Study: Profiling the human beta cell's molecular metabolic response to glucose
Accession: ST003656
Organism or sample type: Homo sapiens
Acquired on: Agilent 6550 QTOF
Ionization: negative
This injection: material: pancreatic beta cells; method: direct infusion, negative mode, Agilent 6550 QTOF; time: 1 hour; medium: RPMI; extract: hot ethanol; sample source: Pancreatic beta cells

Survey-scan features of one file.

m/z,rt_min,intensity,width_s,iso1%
798.581,0.12,2.7e5,3,44
824.596,0.12,2.0e5,3,47
741.570,0.12,8.8e4,3,63
80.981,0.12,7.9e4,4,-
374.251,0.13,1.5e6,17,-
238.097,0.13,1.5e6,13,-
239.091,0.13,1.3e6,12,18
375.249,0.13,1.3e6,13,23
497.172,0.13,1.1e6,11,27
259.074,0.13,8.9e5,12,12
279.080,0.13,8.0e5,12,11
374.341,0.13,4.3e5,12,-
237.228,0.13,3.9e5,9,-
237.071,0.13,3.3e5,10,-
374.318,0.13,3.1e5,10,-
475.189,0.13,3.1e5,4,19
321.067,0.13,3.1e5,12,-
238.172,0.13,2.9e5,10,-
363.055,0.13,2.5e5,11,10
885.549,0.13,2.3e5,8,53
796.564,0.13,2.2e5,4,46
750.542,0.13,2.1e5,9,48
722.512,0.13,2.0e5,9,45
766.537,0.13,2.0e5,9,47
257.057,0.13,2.0e5,11,-
405.043,0.13,1.9e5,11,-
238.154,0.13,1.9e5,9,-
539.159,0.13,1.8e5,4,-
820.563,0.13,1.8e5,9,48
301.061,0.13,1.7e5,11,-
306.076,0.13,1.7e5,10,-
742.538,0.13,1.6e5,9,41
242.080,0.13,1.5e5,12,-
822.578,0.13,1.5e5,10,47
447.031,0.13,1.4e5,9,-
778.574,0.13,1.4e5,11,46
748.527,0.13,1.3e5,9,-
776.559,0.13,1.3e5,11,47
581.147,0.13,1.2e5,4,-
901.362,0.13,1.1e5,10,56
179.056,0.13,1.0e5,11,-
744.552,0.13,1.0e5,9,43
804.589,0.13,9.5e4,4,51
848.595,0.13,9.3e4,4,52
768.547,0.13,9.0e4,9,-
489.019,0.13,8.1e4,9,-
597.119,0.13,8.1e4,9,-
772.568,0.13,7.4e4,3,-
861.547,0.13,7.2e4,8,-
564.343,0.13,7.0e4,10,37
771.518,0.13,7.0e4,8,-
862.552,0.13,6.9e4,9,56
749.519,0.13,6.8e4,9,-
146.046,0.13,6.8e4,12,-
802.574,0.13,6.7e4,10,45
275.047,0.13,6.6e4,11,-
846.577,0.13,6.5e4,11,48
757.251,0.13,6.4e4,4,-
235.075,0.13,6.3e4,11,-
639.107,0.13,6.2e4,9,-
770.558,0.13,6.1e4,10,44
800.565,0.13,6.1e4,10,48
328.058,0.13,6.1e4,10,-
417.154,0.13,5.9e4,12,-
343.049,0.13,5.8e4,10,-
740.524,0.13,5.6e4,9,-
681.095,0.13,5.0e4,9,-
180.934,0.13,4.9e4,2,-
764.520,0.13,4.8e4,9,52
723.084,0.13,4.8e4,9,-
773.531,0.13,4.8e4,8,-
427.025,0.13,4.7e4,9,-
883.534,0.13,4.6e4,8,71
774.601,0.13,4.6e4,5,-
838.553,0.13,4.5e4,4,-
168.028,0.13,4.4e4,11,-
721.565,0.13,4.4e4,4,-
828.589,0.13,4.4e4,10,54
840.568,0.13,4.3e4,4,-
774.540,0.13,4.2e4,9,-
132.030,0.13,4.2e4,11,-
716.522,0.13,4.2e4,9,-
707.111,0.13,4.1e4,9,-
172.036,0.13,4.0e4,4,-
133.014,0.13,4.0e4,11,-
536.503,0.13,3.6e4,5,-
864.566,0.13,3.6e4,11,-
207.081,0.13,3.5e4,11,-
994.652,0.13,3.5e4,5,-
214.048,0.13,3.4e4,12,-
857.518,0.13,3.3e4,8,64
652.435,0.13,3.3e4,15,-
859.531,0.13,3.3e4,9,-
154.012,0.13,3.3e4,12,-
866.583,0.13,3.2e4,5,-
860.536,0.13,3.2e4,9,-
746.511,0.13,3.1e4,9,-
700.527,0.13,3.1e4,9,-
130.051,0.13,2.9e4,9,-
786.526,0.13,2.9e4,9,-
193.065,0.13,2.8e4,11,-
666.450,0.13,2.8e4,15,-
790.533,0.13,2.8e4,9,-
765.072,0.13,2.8e4,8,-
747.515,0.13,2.8e4,8,-
836.536,0.13,2.7e4,9,-
788.537,0.13,2.7e4,8,-
687.543,0.13,2.7e4,3,-
153.869,0.13,2.7e4,4,-
812.540,0.13,2.6e4,3,-
102.056,0.13,2.5e4,12,-
834.522,0.13,2.5e4,9,-
714.506,0.13,2.5e4,10,-
726.543,0.13,2.4e4,9,-
835.530,0.13,2.1e4,9,-
680.466,0.13,2.0e4,15,-
810.526,0.13,2.0e4,3,-
469.013,0.13,1.9e4,8,-
698.511,0.13,1.9e4,3,-
684.596,0.13,1.9e4,3,-
833.516,0.13,1.8e4,4,-
511.001,0.13,1.8e4,9,-
255.171,0.13,1.8e4,11,-
480.308,0.13,1.7e4,10,-
680.574,0.13,1.6e4,3,-
237.182,0.15,7.4e5,12,-
174.041,0.15,2.8e5,9,8
337.038,0.15,2.2e5,10,14
379.027,0.15,1.7e5,9,11
513.145,0.15,1.7e5,9,19
421.015,0.15,1.4e5,9,-
555.130,0.15,1.2e5,9,22
463.003,0.15,1.1e5,9,-
504.991,0.15,9.0e4,9,-
818.545,0.15,8.0e4,8,51
546.979,0.15,6.6e4,9,-
191.020,0.15,6.4e4,9,-
531.007,0.15,5.9e4,9,-
844.561,0.15,5.8e4,8,49
401.009,0.15,5.4e4,9,-
438.214,0.15,5.1e4,10,-
588.967,0.15,3.9e4,9,-
423.012,0.15,3.9e4,9,-
359.020,0.15,3.8e4,9,-
630.957,0.15,3.5e4,9,-
134.865,0.15,3.3e4,10,-
739.055,0.15,3.1e4,9,-
442.997,0.15,3.1e4,9,-
572.995,0.15,3.1e4,9,-
160.842,0.15,3.1e4,4,-
655.078,0.15,3.1e4,9,-
132.868,0.15,2.9e4,10,-
599.116,0.15,2.8e4,9,-
842.548,0.15,2.8e4,8,-
697.066,0.15,2.7e4,9,-
506.988,0.15,2.5e4,9,-
904.539,0.15,2.4e4,9,-
614.983,0.15,2.2e4,8,-
672.944,0.15,2.2e4,8,-
902.523,0.15,2.1e4,9,-
180.859,0.15,1.9e4,9,-
741.051,0.15,1.8e4,7,-
526.974,0.15,1.8e4,8,-
781.043,0.15,1.8e4,6,-
699.063,0.15,1.7e4,6,-
878.522,0.15,1.6e4,7,-
847.644,0.15,1.5e4,4,-
283.264,0.16,6.8e5,12,22
785.473,0.16,2.2e5,7,46
396.226,0.16,1.9e5,11,25
794.546,0.16,1.5e5,7,46
792.533,0.16,1.1e5,7,49
572.480,0.16,9.9e4,7,37
354.904,0.16,6.1e4,8,-
737.535,0.16,5.9e4,7,49
244.911,0.16,5.3e4,9,-
816.531,0.16,5.3e4,7,53
604.939,0.16,3.1e4,9,-
646.927,0.16,3.0e4,7,-
88.040,0.16,2.8e4,10,-
564.947,0.16,2.5e4,7,-
688.916,0.16,2.4e4,7,-
814.880,0.16,2.4e4,6,160
325.252,0.16,2.2e4,10,-
657.075,0.16,1.9e4,7,-
95.952,0.16,1.9e4,10,-
403.005,0.16,1.8e4,8,-
622.907,0.16,1.8e4,5,-
418.208,0.16,1.7e4,9,-
798.908,0.16,1.7e4,6,-
208.065,0.16,1.7e4,9,-
648.924,0.16,1.6e4,5,-
480.868,0.16,1.4e4,4,-
612.345,0.17,1.3e6,13,52
412.220,0.17,1.1e6,9,29
298.943,0.17,9.4e5,8,6
411.225,0.17,8.8e5,9,-
390.239,0.17,2.2e5,8,23
435.957,0.17,1.8e5,7,-
249.080,0.17,1.2e5,7,-
